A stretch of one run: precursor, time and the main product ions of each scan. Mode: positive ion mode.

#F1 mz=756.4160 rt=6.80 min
|| m/z || norm. int. ||
|| 129.1006 || 8 ||
|| 176.0370 || 48 ||
|| 189.0848 || 7 ||
|| 200.1000 || 11 ||
|| 201.1216 || 14 ||
|| 219.0797 || 12 ||
|| 227.1013 || 32 ||
|| 227.1776 || 6 ||
|| 229.0611 || 7 ||
|| 229.1186 || 18 ||
|| 245.1104 || 8 ||
|| 247.0741 || 30 ||
|| 264.1019 || 20 ||
|| 267.1330 || 32 ||
|| 284.1652 || 8 ||
|| 286.1415 || 6 ||
|| 315.1327 || 7 ||
|| 326.1754 || 10 ||
|| 344.1812 || 100 ||
|| 345.1791 || 21 ||
|| 375.1297 || 10 ||
|| 376.1342 || 7 ||
|| 411.1925 || 7 ||
|| 414.2045 || 11 ||
|| 472.1460 || 14 ||
|| 473.1424 || 9 ||
|| 490.1590 || 28 ||
|| 603.2447 || 11 ||

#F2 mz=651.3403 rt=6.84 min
|| m/z || norm. int. ||
|| 130.0456 || 2 ||
|| 136.0730 || 3 ||
|| 147.0762 || 12 ||
|| 148.0788 || 2 ||
|| 167.0788 || 5 ||
|| 169.1318 || 2 ||
|| 170.0599 || 3 ||
|| 174.0402 || 2 ||
|| 184.1141 || 4 ||
|| 186.1222 || 4 ||
|| 195.0752 || 5 ||
|| 197.1263 || 2 ||
|| 198.1273 || 2 ||
|| 212.1020 || 17 ||
|| 227.1044 || 10 ||
|| 229.1546 || 42 ||
|| 230.1527 || 3 ||
|| 244.1286 || 100 ||
|| 245.1325 || 15 ||
|| 264.1374 || 3 ||
|| 309.1460 || 6 ||
|| 309.1798 || 29 ||
|| 310.1840 || 5 ||
|| 326.1678 || 2 ||
|| 343.1969 || 3 ||
|| 380.1830 || 2 ||
|| 408.2473 || 2 ||
|| 440.2521 || 4 ||

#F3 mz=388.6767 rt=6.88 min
|| m/z || norm. int. ||
|| 98.0944 || 3 ||
|| 105.0706 || 3 ||
|| 116.0734 || 3 ||
|| 120.0795 || 8 ||
|| 129.0629 || 9 ||
|| 131.0711 || 3 ||
|| 132.0798 || 14 ||
|| 136.0742 || 57 ||
|| 159.0771 || 17 ||
|| 160.0810 || 3 ||
|| 185.0883 || 6 ||
|| 188.1420 || 57 ||
|| 189.1476 || 5 ||
|| 197.1278 || 85 ||
|| 198.1299 || 9 ||
|| 203.1011 || 100 ||
|| 204.1094 || 8 ||
|| 225.1192 || 15 ||
|| 231.1464 || 8 ||
|| 233.1252 || 3 ||
|| 245.1624 || 27 ||
|| 273.1598 || 9 ||
|| 277.1523 || 32 ||
|| 278.1554 || 13 ||
|| 340.1514 || 14 ||
|| 365.1957 || 3 ||
|| 366.1675 || 9 ||
|| 383.1970 || 3 ||

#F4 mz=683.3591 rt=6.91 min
|| m/z || norm. int. ||
|| 116.0684 || 4 ||
|| 120.0802 || 4 ||
|| 133.0585 || 5 ||
|| 140.1070 || 3 ||
|| 141.1003 || 3 ||
|| 147.0784 || 3 ||
|| 184.1128 || 3 ||
|| 213.0853 || 5 ||
|| 214.1127 || 3 ||
|| 227.1017 || 4 ||
|| 229.1517 || 6 ||
|| 230.1129 || 100 ||
|| 230.1523 || 4 ||
|| 231.1130 || 9 ||
|| 242.1084 || 3 ||
|| 242.1455 || 3 ||
|| 244.1308 || 6 ||
|| 245.1126 || 5 ||
|| 263.0963 || 4 ||
|| 283.1282 || 4 ||
|| 327.1932 || 4 ||
|| 329.1705 || 3 ||
|| 355.1854 || 12 ||
|| 357.1313 || 3 ||
|| 380.1618 || 4 ||
|| 400.2000 || 3 ||
|| 528.2079 || 2 ||
|| 622.0320 || 20 ||

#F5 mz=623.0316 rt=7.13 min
|| m/z || norm. int. ||
|| 125.9890 || 5 ||
|| 229.1566 || 4 ||
|| 248.9781 || 4 ||
|| 269.9403 || 3 ||
|| 289.9409 || 8 ||
|| 290.9229 || 3 ||
|| 291.9363 || 7 ||
|| 311.9486 || 4 ||
|| 331.9563 || 10 ||
|| 333.9451 || 5 ||
|| 351.9633 || 11 ||
|| 353.9527 || 6 ||
|| 373.9650 || 4 ||
|| 391.9743 || 4 ||
|| 393.9684 || 25 ||
|| 413.9779 || 11 ||
|| 415.9721 || 15 ||
|| 455.9873 || 18 ||
|| 457.9867 || 5 ||
|| 475.9937 || 20 ||
|| 477.9879 || 38 ||
|| 478.9791 || 4 ||
|| 540.0059 || 82 ||
|| 541.0124 || 10 ||
|| 542.0093 || 3 ||
|| 558.0186 || 33 ||
|| 559.0210 || 4 ||
|| 623.0319 || 100 ||

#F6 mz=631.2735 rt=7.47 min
|| m/z || norm. int. ||
|| 130.0644 || 7 ||
|| 147.0740 || 13 ||
|| 167.0821 || 7 ||
|| 183.0922 || 7 ||
|| 183.1471 || 10 ||
|| 184.0769 || 18 ||
|| 184.1523 || 7 ||
|| 211.1422 || 12 ||
|| 212.1075 || 6 ||
|| 228.0400 || 8 ||
|| 229.0953 || 100 ||
|| 229.1515 || 7 ||
|| 230.0986 || 20 ||
|| 230.1561 || 8 ||
|| 231.1119 || 10 ||
|| 241.0825 || 14 ||
|| 244.1285 || 20 ||
|| 255.1504 || 9 ||
|| 258.1094 || 18 ||
|| 259.1147 || 11 ||
|| 264.1460 || 6 ||
|| 276.1096 || 7 ||
|| 283.1269 || 6 ||
|| 309.1339 || 8 ||
|| 340.1643 || 8 ||
|| 354.0863 || 6 ||
|| 486.2133 || 6 ||
|| 489.2083 || 6 ||

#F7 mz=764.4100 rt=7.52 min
|| m/z || norm. int. ||
|| 147.0791 || 17 ||
|| 171.0644 || 6 ||
|| 183.1516 || 8 ||
|| 184.1069 || 5 ||
|| 187.1125 || 7 ||
|| 199.0872 || 5 ||
|| 200.1049 || 6 ||
|| 226.1120 || 6 ||
|| 227.0593 || 5 ||
|| 227.1827 || 5 ||
|| 229.1152 || 9 ||
|| 229.1517 || 11 ||
|| 230.1158 || 5 ||
|| 231.1007 || 5 ||
|| 242.1513 || 7 ||
|| 244.1281 || 100 ||
|| 245.1346 || 14 ||
|| 247.0995 || 6 ||
|| 297.1844 || 10 ||
|| 325.1797 || 9 ||
|| 330.0720 || 5 ||
|| 343.1988 || 5 ||
|| 422.2300 || 5 ||
|| 437.1901 || 9 ||
|| 440.2524 || 5 ||
|| 475.2949 || 14 ||
|| 544.2723 || 6 ||
|| 575.3243 || 5 ||

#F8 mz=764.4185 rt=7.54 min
|| m/z || norm. int. ||
|| 119.0729 || 7 ||
|| 147.0742 || 13 ||
|| 169.1355 || 10 ||
|| 199.1050 || 9 ||
|| 226.1257 || 8 ||
|| 227.1053 || 9 ||
|| 244.1256 || 100 ||
|| 245.1288 || 13 ||
|| 250.1554 || 7 ||
|| 258.1075 || 7 ||
|| 270.9816 || 6 ||
|| 279.1382 || 9 ||
|| 297.1771 || 17 ||
|| 299.1330 || 8 ||
|| 305.0768 || 7 ||
|| 312.1194 || 7 ||
|| 336.1498 || 7 ||
|| 349.1952 || 9 ||
|| 404.1591 || 7 ||
|| 422.2301 || 11 ||
|| 433.2891 || 6 ||
|| 437.1945 || 56 ||
|| 438.1846 || 15 ||
|| 441.0410 || 6 ||
|| 453.1908 || 6 ||
|| 475.2895 || 7 ||
|| 651.2457 || 9 ||
|| 708.3412 || 6 ||

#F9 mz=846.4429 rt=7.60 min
|| m/z || norm. int. ||
|| 103.0414 || 1 ||
|| 111.0464 || 3 ||
|| 119.0841 || 70 ||
|| 120.0870 || 9 ||
|| 129.0544 || 4 ||
|| 133.0627 || 4 ||
|| 135.0793 || 29 ||
|| 136.0808 || 5 ||
|| 147.0642 || 5 ||
|| 211.1425 || 2 ||
|| 229.1516 || 2 ||
|| 230.1117 || 1 ||
|| 244.1298 || 1 ||
|| 245.1115 || 2 ||
|| 263.1292 || 1 ||
|| 281.1375 || 23 ||
|| 282.1365 || 4 ||
|| 295.1217 || 1 ||
|| 344.2034 || 1 ||
|| 358.1483 || 1 ||
|| 397.1988 || 2 ||
|| 415.2118 || 49 ||
|| 416.2176 || 14 ||
|| 417.2169 || 2 ||
|| 437.1292 || 2 ||
|| 437.1931 || 100 ||
|| 438.1920 || 4 ||
|| 752.3147 || 1 ||

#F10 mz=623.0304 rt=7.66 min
|| m/z || norm. int. ||
|| 204.9728 || 4 ||
|| 250.9104 || 4 ||
|| 269.9336 || 9 ||
|| 287.9464 || 4 ||
|| 290.9259 || 4 ||
|| 292.9188 || 4 ||
|| 329.9616 || 5 ||
|| 331.9567 || 9 ||
|| 351.9592 || 8 ||
|| 352.9469 || 5 ||
|| 353.9580 || 9 ||
|| 373.9637 || 6 ||
|| 393.9674 || 20 ||
|| 395.9586 || 4 ||
|| 413.9770 || 20 ||
|| 415.9713 || 13 ||
|| 416.9708 || 4 ||
|| 455.9867 || 19 ||
|| 457.9861 || 6 ||
|| 475.9932 || 19 ||
|| 477.9879 || 43 ||
|| 519.9966 || 4 ||
|| 539.9388 || 5 ||
|| 540.0043 || 100 ||
|| 541.0073 || 12 ||
|| 558.0135 || 37 ||
|| 559.0218 || 5 ||
|| 623.0306 || 95 ||

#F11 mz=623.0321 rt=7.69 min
|| m/z || norm. int. ||
|| 229.1542 || 4 ||
|| 247.9291 || 6 ||
|| 269.9389 || 6 ||
|| 287.9442 || 4 ||
|| 289.9427 || 8 ||
|| 291.9388 || 4 ||
|| 292.9272 || 5 ||
|| 331.9533 || 15 ||
|| 333.9507 || 7 ||
|| 349.9598 || 5 ||
|| 351.9589 || 8 ||
|| 352.9436 || 4 ||
|| 373.9568 || 5 ||
|| 391.9753 || 5 ||
|| 393.9703 || 27 ||
|| 395.9669 || 6 ||
|| 411.9820 || 4 ||
|| 413.9737 || 9 ||
|| 415.9753 || 10 ||
|| 455.9879 || 22 ||
|| 475.9947 || 23 ||
|| 477.9884 || 37 ||
|| 540.0048 || 94 ||
|| 541.0120 || 8 ||
|| 542.0018 || 5 ||
|| 558.0164 || 32 ||
|| 559.0131 || 5 ||
|| 623.0329 || 100 ||

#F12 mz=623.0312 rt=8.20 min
|| m/z || norm. int. ||
|| 125.9900 || 4 ||
|| 229.1564 || 5 ||
|| 272.9466 || 4 ||
|| 287.9472 || 8 ||
|| 289.9421 || 5 ||
|| 290.9289 || 4 ||
|| 291.9362 || 5 ||
|| 309.9506 || 4 ||
|| 329.9598 || 5 ||
|| 331.9494 || 10 ||
|| 351.9624 || 8 ||
|| 352.9426 || 6 ||
|| 353.9550 || 5 ||
|| 391.9820 || 4 ||
|| 393.9710 || 14 ||
|| 413.9778 || 21 ||
|| 415.9713 || 17 ||
|| 455.9881 || 20 ||
|| 457.9823 || 9 ||
|| 475.9921 || 29 ||
|| 477.9895 || 39 ||
|| 478.9868 || 6 ||
|| 494.0000 || 4 ||
|| 496.0025 || 5 ||
|| 540.0056 || 100 ||
|| 541.0106 || 11 ||
|| 558.0146 || 31 ||
|| 623.0320 || 97 ||

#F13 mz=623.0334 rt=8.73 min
|| m/z || norm. int. ||
|| 125.9901 || 5 ||
|| 178.9452 || 4 ||
|| 229.1534 || 8 ||
|| 248.9775 || 4 ||
|| 269.9336 || 5 ||
|| 287.9487 || 5 ||
|| 289.9396 || 7 ||
|| 290.9246 || 5 ||
|| 291.9344 || 5 ||
|| 329.9575 || 5 ||
|| 331.9529 || 12 ||
|| 351.9566 || 11 ||
|| 353.9553 || 6 ||
|| 393.9710 || 26 ||
|| 395.9649 || 5 ||
|| 413.9765 || 11 ||
|| 415.9728 || 15 ||
|| 416.9611 || 5 ||
|| 455.9858 || 23 ||
|| 457.9800 || 9 ||
|| 475.9964 || 33 ||
|| 477.9897 || 34 ||
|| 478.9795 || 5 ||
|| 540.0067 || 100 ||
|| 541.0067 || 11 ||
|| 558.0170 || 28 ||
|| 559.0263 || 4 ||
|| 623.0318 || 86 ||

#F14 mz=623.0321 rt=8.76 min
|| m/z || norm. int. ||
|| 178.9454 || 4 ||
|| 247.9267 || 4 ||
|| 269.9325 || 4 ||
|| 287.9477 || 5 ||
|| 289.9379 || 8 ||
|| 290.9291 || 6 ||
|| 291.9391 || 6 ||
|| 309.9467 || 5 ||
|| 331.9518 || 14 ||
|| 351.9592 || 6 ||
|| 353.9588 || 7 ||
|| 391.9765 || 7 ||
|| 393.9689 || 26 ||
|| 394.9739 || 5 ||
|| 395.9673 || 8 ||
|| 413.9741 || 11 ||
|| 415.9685 || 11 ||
|| 455.9850 || 20 ||
|| 457.9814 || 7 ||
|| 475.9935 || 22 ||
|| 477.9900 || 40 ||
|| 478.9977 || 5 ||
|| 540.0062 || 93 ||
|| 541.0069 || 12 ||
|| 558.0168 || 36 ||
|| 559.0189 || 6 ||
|| 602.0165 || 6 ||
|| 623.0338 || 100 ||

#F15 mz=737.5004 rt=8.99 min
|| m/z || norm. int. ||
|| 133.0635 || 3 ||
|| 156.9617 || 6 ||
|| 175.0920 || 3 ||
|| 178.9455 || 4 ||
|| 184.0697 || 4 ||
|| 190.9741 || 3 ||
|| 227.0666 || 4 ||
|| 230.1052 || 4 ||
|| 245.1217 || 3 ||
|| 254.0718 || 4 ||
|| 276.1409 || 3 ||
|| 279.0504 || 3 ||
|| 292.9840 || 3 ||
|| 305.1218 || 7 ||
|| 329.1811 || 4 ||
|| 332.1482 || 3 ||
|| 351.1702 || 3 ||
|| 352.1544 || 4 ||
|| 379.3535 || 3 ||
|| 381.0999 || 4 ||
|| 406.9557 || 3 ||
|| 407.1260 || 3 ||
|| 408.8485 || 4 ||
|| 437.1954 || 8 ||
|| 438.1999 || 3 ||
|| 442.0335 || 5 ||
|| 737.5021 || 100 ||

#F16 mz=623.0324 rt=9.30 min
|| m/z || norm. int. ||
|| 125.9886 || 4 ||
|| 178.9430 || 7 ||
|| 269.9362 || 4 ||
|| 287.9452 || 6 ||
|| 289.9451 || 7 ||
|| 290.9392 || 5 ||
|| 291.9358 || 5 ||
|| 309.9514 || 5 ||
|| 311.9500 || 4 ||
|| 331.9512 || 10 ||
|| 351.9586 || 12 ||
|| 352.9435 || 4 ||
|| 353.9589 || 6 ||
|| 354.9430 || 4 ||
|| 373.9644 || 4 ||
|| 393.9726 || 21 ||
|| 395.9740 || 5 ||
|| 413.9745 || 16 ||
|| 415.9727 || 13 ||
|| 455.9875 || 16 ||
|| 457.9805 || 7 ||
|| 475.9933 || 23 ||
|| 477.9875 || 45 ||
|| 540.0069 || 93 ||
|| 541.0154 || 8 ||
|| 558.0181 || 28 ||
|| 559.0377 || 4 ||
|| 623.0326 || 100 ||

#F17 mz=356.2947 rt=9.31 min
|| m/z || norm. int. ||
|| 97.0460 || 64 ||
|| 97.1036 || 28 ||
|| 99.0300 || 26 ||
|| 101.0381 || 32 ||
|| 114.0480 || 40 ||
|| 115.0546 || 29 ||
|| 119.0512 || 100 ||
|| 133.0623 || 34 ||
|| 134.0723 || 34 ||
|| 137.0627 || 36 ||
|| 147.0836 || 34 ||
|| 149.0621 || 98 ||
|| 151.0788 || 57 ||
|| 167.0494 || 26 ||
|| 174.0552 || 28 ||
|| 241.1070 || 29 ||

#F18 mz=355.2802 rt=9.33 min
|| m/z || norm. int. ||
|| 95.0158 || 7 ||
|| 115.0532 || 8 ||
|| 119.0503 || 13 ||
|| 126.0452 || 6 ||
|| 133.0675 || 11 ||
|| 141.0554 || 5 ||
|| 147.0745 || 6 ||
|| 169.0871 || 6 ||
|| 170.1001 || 5 ||
|| 178.9454 || 10 ||
|| 193.1307 || 8 ||
|| 194.1195 || 11 ||
|| 196.0341 || 6 ||
|| 244.1295 || 7 ||
|| 271.0152 || 7 ||
|| 288.1166 || 5 ||
|| 312.1836 || 6 ||
|| 355.2805 || 100 ||

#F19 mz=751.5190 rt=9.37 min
|| m/z || norm. int. ||
|| 111.0472 || 2 ||
|| 148.0717 || 2 ||
|| 178.1127 || 2 ||
|| 178.9521 || 3 ||
|| 184.1302 || 2 ||
|| 215.0887 || 1 ||
|| 233.1304 || 3 ||
|| 262.1049 || 2 ||
|| 290.9374 || 2 ||
|| 380.2333 || 2 ||
|| 437.2083 || 3 ||
|| 449.1895 || 2 ||
|| 539.0064 || 1 ||
|| 544.2658 || 3 ||
|| 709.3395 || 2 ||
|| 748.3799 || 2 ||
|| 751.5212 || 100 ||

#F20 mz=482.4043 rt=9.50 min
|| m/z || norm. int. ||
|| 99.1170 || 5 ||
|| 118.9684 || 3 ||
|| 133.0839 || 84 ||
|| 134.0869 || 10 ||
|| 151.0914 || 4 ||
|| 177.1098 || 65 ||
|| 178.1133 || 4 ||
|| 178.9459 || 6 ||
|| 186.0933 || 3 ||
|| 192.0785 || 3 ||
|| 195.1203 || 7 ||
|| 205.0940 || 3 ||
|| 211.0870 || 3 ||
|| 221.1332 || 4 ||
|| 225.0487 || 3 ||
|| 239.1501 || 19 ||
|| 243.1517 || 3 ||
|| 260.0568 || 3 ||
|| 283.1744 || 100 ||
|| 284.1734 || 14 ||
|| 323.0620 || 3 ||
|| 325.1996 || 4 ||
|| 388.2000 || 3 ||
|| 392.2209 || 3 ||
|| 435.2095 || 6 ||
|| 480.2555 || 5 ||

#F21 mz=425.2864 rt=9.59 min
|| m/z || norm. int. ||
|| 107.0847 || 6 ||
|| 151.1151 || 5 ||
|| 165.0004 || 6 ||
|| 174.9879 || 5 ||
|| 178.9471 || 10 ||
|| 193.0907 || 5 ||
|| 225.0334 || 6 ||
|| 229.0484 || 4 ||
|| 233.2443 || 5 ||
|| 240.1604 || 5 ||
|| 241.1623 || 5 ||
|| 310.1280 || 5 ||
|| 315.1234 || 9 ||
|| 324.3252 || 15 ||
|| 377.2034 || 6 ||
|| 379.2095 || 5 ||
|| 382.2334 || 5 ||
|| 425.2844 || 100 ||

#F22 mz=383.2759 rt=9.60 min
|| m/z || norm. int. ||
|| 109.1038 || 6 ||
|| 112.0780 || 7 ||
|| 126.0888 || 12 ||
|| 130.0648 || 6 ||
|| 178.0873 || 6 ||
|| 178.9442 || 5 ||
|| 181.0906 || 5 ||
|| 185.1327 || 5 ||
|| 191.0380 || 5 ||
|| 205.1233 || 5 ||
|| 206.1126 || 8 ||
|| 225.1582 || 11 ||
|| 234.1129 || 28 ||
|| 235.1098 || 7 ||
|| 235.1439 || 5 ||
|| 236.1289 || 10 ||
|| 248.9882 || 7 ||
|| 263.1396 || 10 ||
|| 279.1707 || 10 ||
|| 291.1679 || 25 ||
|| 292.1712 || 10 ||
|| 309.2401 || 6 ||
|| 328.1144 || 5 ||
|| 336.2261 || 42 ||
|| 337.2295 || 7 ||
|| 381.1477 || 7 ||
|| 381.2828 || 33 ||
|| 383.2737 || 100 ||

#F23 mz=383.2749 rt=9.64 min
|| m/z || norm. int. ||
|| 95.0862 || 6 ||
|| 121.0623 || 9 ||
|| 126.0901 || 11 ||
|| 152.0703 || 5 ||
|| 156.9653 || 7 ||
|| 170.0500 || 5 ||
|| 178.0792 || 5 ||
|| 178.1241 || 8 ||
|| 180.0952 || 8 ||
|| 184.0992 || 7 ||
|| 194.0823 || 7 ||
|| 206.0790 || 8 ||
|| 206.1183 || 10 ||
|| 217.0818 || 5 ||
|| 225.1603 || 8 ||
|| 234.1118 || 43 ||
|| 235.1264 || 8 ||
|| 279.1708 || 9 ||
|| 291.1690 || 37 ||
|| 292.1720 || 20 ||
|| 305.0791 || 5 ||
|| 305.2089 || 5 ||
|| 322.2050 || 5 ||
|| 336.2232 || 56 ||
|| 337.2265 || 16 ||
|| 364.3186 || 6 ||
|| 381.2845 || 52 ||
|| 383.2804 || 100 ||

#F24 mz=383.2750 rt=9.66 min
|| m/z || norm. int. ||
|| 124.0784 || 5 ||
|| 137.0253 || 5 ||
|| 163.0014 || 6 ||
|| 169.1010 || 8 ||
|| 172.1362 || 7 ||
|| 175.0797 || 10 ||
|| 178.0811 || 13 ||
|| 206.0817 || 8 ||
|| 209.0718 || 5 ||
|| 222.0658 || 6 ||
|| 234.1095 || 13 ||
|| 235.1131 || 11 ||
|| 236.1258 || 12 ||
|| 262.8270 || 5 ||
|| 263.1417 || 6 ||
|| 265.2266 || 7 ||
|| 279.1704 || 10 ||
|| 291.1699 || 42 ||
|| 292.1766 || 11 ||
|| 293.1825 || 5 ||
|| 293.2137 || 5 ||
|| 336.2283 || 35 ||
|| 337.1868 || 5 ||
|| 337.2186 || 11 ||
|| 338.2381 || 7 ||
|| 381.2827 || 50 ||
|| 383.2766 || 100 ||

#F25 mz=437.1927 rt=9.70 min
|| m/z || norm. int. ||
|| 123.1175 || 7 ||
|| 127.0889 || 4 ||
|| 132.1043 || 4 ||
|| 135.0766 || 5 ||
|| 157.1323 || 5 ||
|| 158.9762 || 10 ||
|| 164.1114 || 5 ||
|| 172.9951 || 7 ||
|| 174.9716 || 5 ||
|| 177.0607 || 6 ||
|| 193.9761 || 5 ||
|| 194.0979 || 5 ||
|| 199.0932 || 6 ||
|| 201.0212 || 6 ||
|| 213.0434 || 7 ||
|| 215.0393 || 5 ||
|| 235.1397 || 5 ||
|| 239.1454 || 5 ||
|| 279.0796 || 5 ||
|| 281.1099 || 5 ||
|| 303.1268 || 5 ||
|| 389.1750 || 6 ||
|| 389.2099 || 6 ||
|| 390.1920 || 8 ||
|| 392.1897 || 6 ||
|| 435.2060 || 8 ||
|| 435.3095 || 8 ||
|| 437.1953 || 100 ||

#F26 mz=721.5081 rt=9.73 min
|| m/z || norm. int. ||
|| 131.0116 || 1 ||
|| 132.9891 || 1 ||
|| 145.0722 || 1 ||
|| 179.9492 || 1 ||
|| 188.0336 || 1 ||
|| 207.1084 || 1 ||
|| 253.1196 || 1 ||
|| 303.0602 || 1 ||
|| 360.1394 || 1 ||
|| 437.1880 || 2 ||
|| 467.0566 || 1 ||
|| 485.1653 || 1 ||
|| 498.1881 || 1 ||
|| 518.1778 || 2 ||
|| 587.5463 || 2 ||
|| 677.3210 || 2 ||
|| 718.3704 || 1 ||
|| 721.5090 || 100 ||

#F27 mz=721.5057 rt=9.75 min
|| m/z || norm. int. ||
|| 180.0371 || 1 ||
|| 191.0768 || 2 ||
|| 192.0732 || 1 ||
|| 211.0330 || 2 ||
|| 284.1855 || 1 ||
|| 387.2409 || 1 ||
|| 403.9180 || 1 ||
|| 432.2624 || 1 ||
|| 463.0760 || 1 ||
|| 473.0093 || 1 ||
|| 513.1406 || 1 ||
|| 602.1732 || 1 ||
|| 607.3026 || 1 ||
|| 719.3580 || 2 ||
|| 719.5176 || 1 ||
|| 721.5074 || 100 ||

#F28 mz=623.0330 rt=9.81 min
|| m/z || norm. int. ||
|| 125.9900 || 3 ||
|| 204.9771 || 4 ||
|| 245.9359 || 5 ||
|| 287.9448 || 6 ||
|| 289.9473 || 6 ||
|| 290.9306 || 3 ||
|| 291.9349 || 11 ||
|| 329.9572 || 5 ||
|| 331.9537 || 12 ||
|| 351.9577 || 10 ||
|| 353.9552 || 8 ||
|| 354.9471 || 4 ||
|| 391.9784 || 4 ||
|| 393.9724 || 25 ||
|| 395.9644 || 6 ||
|| 413.9749 || 12 ||
|| 415.9737 || 12 ||
|| 416.9561 || 4 ||
|| 455.9924 || 17 ||
|| 475.9948 || 17 ||
|| 476.9911 || 4 ||
|| 477.9876 || 30 ||
|| 478.9926 || 3 ||
|| 540.0057 || 91 ||
|| 541.0123 || 11 ||
|| 558.0117 || 29 ||
|| 559.0178 || 4 ||
|| 623.0328 || 100 ||

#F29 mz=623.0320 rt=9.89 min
|| m/z || norm. int. ||
|| 229.1482 || 4 ||
|| 287.9486 || 4 ||
|| 289.9390 || 9 ||
|| 290.9228 || 5 ||
|| 291.9360 || 4 ||
|| 309.9531 || 5 ||
|| 311.9414 || 4 ||
|| 331.9559 || 12 ||
|| 351.9601 || 9 ||
|| 353.9536 || 7 ||
|| 354.9362 || 5 ||
|| 371.9688 || 4 ||
|| 373.9656 || 6 ||
|| 393.9712 || 19 ||
|| 394.9708 || 4 ||
|| 395.9644 || 11 ||
|| 411.9731 || 4 ||
|| 413.9784 || 14 ||
|| 415.9693 || 21 ||
|| 455.9885 || 20 ||
|| 457.9797 || 7 ||
|| 475.9924 || 24 ||
|| 477.9903 || 38 ||
|| 478.9835 || 9 ||
|| 540.0071 || 100 ||
|| 541.0040 || 11 ||
|| 558.0167 || 35 ||
|| 623.0322 || 95 ||

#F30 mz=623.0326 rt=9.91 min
|| m/z || norm. int. ||
|| 125.9890 || 4 ||
|| 204.9751 || 7 ||
|| 245.9386 || 4 ||
|| 269.9341 || 4 ||
|| 271.9339 || 4 ||
|| 287.9436 || 4 ||
|| 289.9417 || 5 ||
|| 311.9437 || 4 ||
|| 329.9549 || 4 ||
|| 331.9531 || 13 ||
|| 333.9486 || 4 ||
|| 351.9607 || 6 ||
|| 353.9555 || 6 ||
|| 373.9583 || 5 ||
|| 391.9733 || 5 ||
|| 393.9705 || 14 ||
|| 413.9761 || 11 ||
|| 415.9734 || 16 ||
|| 455.9861 || 15 ||
|| 457.9854 || 5 ||
|| 475.9976 || 12 ||
|| 477.9902 || 28 ||
|| 478.9980 || 5 ||
|| 540.0054 || 83 ||
|| 541.0108 || 11 ||
|| 558.0168 || 31 ||
|| 559.0128 || 4 ||
|| 623.0320 || 100 ||

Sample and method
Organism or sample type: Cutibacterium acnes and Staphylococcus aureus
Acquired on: maXis
Preparation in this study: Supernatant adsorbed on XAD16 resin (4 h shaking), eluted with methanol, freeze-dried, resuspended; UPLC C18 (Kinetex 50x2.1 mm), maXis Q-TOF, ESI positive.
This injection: method: C18 reversed phase, ESI positive, maXis Q-TOF; strain: KPA171202 and JE2; treatment: coculture; setting: anaerobic culture; material: culture supernatant XAD16 extract; medium: BHI liquid medium
Project: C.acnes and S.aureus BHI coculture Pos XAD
